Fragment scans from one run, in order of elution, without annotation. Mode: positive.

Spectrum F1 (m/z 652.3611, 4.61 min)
101.0689:19 120.0793:26 169.0997:19 172.1152:20 175.1198:29 185.1652:83 199.1086:36 212.1053:19 213.1564:100 214.1143:19 214.1573:24 215.1355:23 218.0869:19 227.1022:36 288.2064:33 340.1866:26 341.1908:21 351.1719:20 488.2903:20 495.7634:24 546.2777:25 546.7862:19

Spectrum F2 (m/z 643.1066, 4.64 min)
104.0515:69 115.0814:59 136.0732:74 153.1017:51 159.0922:63 159.1099:55 175.1169:64 185.0903:56 187.1076:63 197.1245:50 216.1415:47 229.0832:51 229.1216:46 231.1102:57 245.0757:89 323.1264:46 358.1247:100 371.1988:53 386.2108:50 443.2172:52 446.2883:46 514.7913:54

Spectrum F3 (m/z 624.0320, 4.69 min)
477.9882:5 540.0045:14 558.0150:5 622.0287:100

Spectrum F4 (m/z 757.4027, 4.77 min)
173.0567:16 174.0590:42 175.1147:19 213.0874:16 226.1263:16 240.1324:18 258.1429:26 286.1357:17 289.0852:56 290.0821:18 303.2132:15 346.1040:100 347.1063:17 348.1116:22 397.2131:23 431.1932:26 459.1886:77 460.1975:19 478.7808:25 528.3180:16 560.3391:21 757.4053:40

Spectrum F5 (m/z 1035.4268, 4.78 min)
130.0487:14 158.0433:15 203.0648:14 231.0621:22 273.0675:27 388.1014:67 389.0938:22 473.1879:19 483.1800:14 501.1826:100 502.1846:16 572.0745:13 572.2206:84 573.2178:31 588.2914:14 643.2611:75 644.2607:25 744.2511:13 756.3488:17 855.4117:16 856.4138:16 1035.4266:43

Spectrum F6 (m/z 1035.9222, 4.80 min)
183.1530:21 231.0588:24 256.1681:26 273.0726:35 388.0967:56 389.1020:36 413.2627:25 473.1949:34 474.1860:24 501.1813:78 554.2126:26 572.2185:94 573.2226:24 574.2477:19 614.1910:20 643.2610:100 644.2604:31 645.2720:19 756.3374:22 855.4004:26 1027.9347:21 1035.9185:31

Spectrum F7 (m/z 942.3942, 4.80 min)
129.1017:25 159.0900:29 231.0582:39 388.1003:82 402.1438:32 473.1928:41 501.1784:68 502.1884:34 515.2263:23 516.2353:23 557.1851:29 558.1986:23 570.2800:30 572.2201:100 573.2175:24 643.2520:78 644.2571:34 756.3303:30 816.1767:24 855.4049:22 940.4321:31 942.3959:43

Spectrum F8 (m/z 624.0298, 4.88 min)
477.9891:5 540.0051:15 558.0163:5 622.0282:100

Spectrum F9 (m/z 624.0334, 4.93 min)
477.9891:5 540.0056:12 558.0153:4 622.0286:100

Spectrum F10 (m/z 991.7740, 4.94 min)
110.0704:76 129.1013:100 143.1162:49 186.0888:61 186.1230:50 226.1543:46 260.1455:63 273.1147:44 274.1244:49 373.2112:49 444.2278:36 608.3071:59 608.8159:42 707.3514:95 731.3568:36 755.8788:36 756.1281:44 780.6487:72 780.9163:69 781.1518:60 805.9134:38 809.1874:41

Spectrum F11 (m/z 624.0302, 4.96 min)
477.9873:5 540.0050:13 558.0149:4 622.0287:100

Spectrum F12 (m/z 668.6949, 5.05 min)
129.1004:67 136.0747:17 159.0939:24 172.1124:15 226.1162:24 233.1237:18 244.1312:19 261.1241:20 373.1768:20 373.2291:16 389.2138:26 468.2453:32 470.2655:18 477.9806:20 486.2568:29 487.2722:18 488.2673:16 560.2922:25 561.2943:21 622.0226:100 623.0242:22 666.3431:20

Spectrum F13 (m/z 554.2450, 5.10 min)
94.0115:2 127.0834:4 129.1000:5 143.1168:3 159.0866:3 274.1000:2 376.1849:3 441.1373:2 492.0571:3 500.2036:5 518.2293:14 519.2255:5 520.2247:3 525.1908:3 529.7662:2 536.2366:32 537.2394:8 538.2272:3 540.2168:4 547.2416:2 552.2217:2 554.2452:100

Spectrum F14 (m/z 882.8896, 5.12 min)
158.0429:29 201.1206:12 203.0633:22 231.0606:39 250.1215:16 256.1632:19 273.0707:30 388.0983:100 438.1821:21 473.1872:43 501.1814:90 502.1835:25 572.2180:87 573.2179:22 582.2366:14 643.2548:81 644.2575:24 696.2837:19 756.3364:34 811.3057:27 812.3048:15 855.4011:13

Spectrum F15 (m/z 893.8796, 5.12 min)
147.1109:7 158.0426:12 231.0607:10 240.1008:6 250.1212:15 273.0687:19 388.0969:31 389.1079:10 473.1869:16 474.1935:7 501.1804:21 572.2141:23 573.2166:12 594.2007:6 643.2577:12 644.2734:7 696.2794:6 718.2527:6 756.3392:7 804.2479:6 815.3687:7 893.8803:100

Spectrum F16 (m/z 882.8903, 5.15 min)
158.0448:18 231.0614:30 250.1190:14 256.1656:20 273.0744:31 360.1042:13 370.0828:17 388.0977:90 389.1035:25 438.1801:22 473.1890:53 501.1809:100 502.1848:24 572.2186:96 573.2208:26 582.2334:20 643.2548:71 644.2618:29 756.3389:32 757.3447:14 811.3001:27 855.4011:14

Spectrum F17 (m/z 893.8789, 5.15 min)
110.0707:13 129.1011:15 158.0425:13 201.1263:13 231.0630:13 273.0703:29 388.0961:55 462.2578:14 473.1909:16 480.2670:13 501.1797:24 502.2592:17 535.1762:13 572.2275:14 573.2390:16 582.2487:14 595.1774:13 643.2537:18 793.1323:13 815.3553:16 815.8666:13 893.8836:100

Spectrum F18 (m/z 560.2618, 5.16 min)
141.1001:6 156.0786:4 201.1174:5 213.1637:5 235.1096:5 255.2269:5 292.1953:5 337.2514:4 463.8656:4 494.2296:4 506.2270:7 507.2405:4 516.1771:4 518.2114:5 522.2437:6 524.2354:13 536.2350:4 543.2620:4 544.2162:7 557.2445:5 558.2391:6 560.2607:100

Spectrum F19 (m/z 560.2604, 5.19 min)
120.0778:6 157.0947:5 173.1218:5 187.1508:4 217.1549:5 337.2519:5 432.2601:5 504.2083:4 506.2474:6 512.2398:5 516.1854:4 518.2175:4 524.2437:17 526.2466:6 538.2371:5 539.2370:5 540.2272:6 546.7501:4 554.2455:5 557.2481:7 558.2397:10 560.2602:100

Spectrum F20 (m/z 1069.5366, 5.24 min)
120.0762:22 185.0951:28 260.1436:24 396.2213:22 480.2772:23 500.2137:100 501.2249:32 502.2467:45 518.2220:34 534.2350:42 536.2433:50 554.2360:36 560.2576:30 643.2324:26 765.8425:23 979.4839:37 980.4766:29 997.5003:68 998.4981:38 999.4929:31 1000.4810:32 1016.5112:38

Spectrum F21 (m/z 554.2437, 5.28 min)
129.1077:4 136.0758:4 500.2065:6 518.2258:10 534.2124:6 535.2174:8 536.1697:3 536.2357:39 537.2332:9 538.2357:3 539.2424:3 545.2349:3 552.2297:76 552.3317:3 554.2424:100

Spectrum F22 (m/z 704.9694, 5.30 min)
102.0546:16 104.0512:17 110.0705:22 120.0792:37 129.1012:100 136.0742:34 187.1440:34 195.1150:18 201.1232:23 203.0679:17 209.0938:15 215.1379:34 240.1323:17 242.1491:16 260.1061:62 284.1614:16 300.1163:25 310.1364:18 373.1870:35 604.3897:20 668.9064:17 669.4119:24

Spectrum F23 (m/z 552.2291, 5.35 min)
129.0972:4 157.1083:4 245.0791:4 274.1693:4 287.1787:4 336.2456:4 353.2051:4 375.7068:4 392.1345:5 416.1983:4 428.9707:4 506.2366:4 518.2303:5 520.2338:4 532.5368:4 534.2185:18 535.2175:7 536.2230:20 536.2554:13 537.2411:6 543.7046:4 552.2283:100

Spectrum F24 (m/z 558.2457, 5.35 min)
120.0807:8 126.0892:7 129.1013:12 159.0930:9 185.0901:6 214.1139:6 297.9318:6 335.2558:6 346.1115:8 404.1829:7 411.1950:6 428.2003:7 503.2364:7 504.2206:6 521.2280:9 522.2281:9 523.2280:12 537.2360:7 540.2112:6 555.2390:8 556.2476:10 558.2415:100

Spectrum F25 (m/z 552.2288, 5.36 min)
105.0695:4 129.1014:4 170.0665:4 172.0709:4 173.1261:8 336.2238:4 374.0997:5 375.2323:4 396.6839:4 428.1016:4 475.1078:4 510.2074:4 513.2883:5 516.2228:6 517.2155:5 517.3259:4 518.2199:4 534.2195:14 534.7162:4 535.2134:6 536.2336:10 552.2285:100

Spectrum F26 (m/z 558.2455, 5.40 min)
86.1034:12 120.0779:14 131.0789:16 136.0724:21 201.1248:13 310.3043:13 351.1771:12 353.2499:10 359.8679:11 366.1815:11 402.2127:11 450.7956:14 456.5139:13 501.2374:11 520.2323:29 522.2200:11 523.2285:12 524.2385:15 539.6517:11 541.2285:11 555.2430:15 558.2463:100

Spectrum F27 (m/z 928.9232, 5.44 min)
104.0510:23 129.1016:36 130.0630:44 130.1031:25 159.0907:100 183.1107:26 185.0908:22 199.0702:21 216.1041:28 261.0885:43 262.1187:25 300.1516:25 316.1242:28 358.1355:22 391.1593:25 425.7369:28 622.3572:22 738.3798:27 770.3471:22 815.4055:35 879.4464:23 928.9206:27

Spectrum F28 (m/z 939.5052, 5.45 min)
104.0508:36 129.1018:63 149.0754:35 187.1462:59 188.1429:24 215.1392:35 219.1409:24 244.0902:32 260.1071:100 261.1073:26 261.1628:34 300.1150:28 344.1807:33 373.1852:46 401.1632:38 453.8070:30 516.2684:27 669.4109:27 733.4333:31 796.9948:25 797.4843:34 894.4955:26

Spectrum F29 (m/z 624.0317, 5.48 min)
477.9891:5 540.0051:11 622.0286:100

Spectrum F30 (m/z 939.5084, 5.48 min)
129.0995:45 149.0724:35 175.1190:26 186.1246:31 187.1440:44 201.1233:51 215.1371:32 229.1161:37 232.1115:24 243.1389:25 260.1056:100 300.1219:39 327.1925:23 344.1773:29 373.1834:52 401.1606:24 512.1995:27 526.3047:35 668.3766:25 732.9579:25 796.9832:25 834.9611:27

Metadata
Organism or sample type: Mus musculus
Instrument: maXis
Preparation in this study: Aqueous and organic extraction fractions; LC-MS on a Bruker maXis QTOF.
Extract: aqueous
Study: Mouse dataset
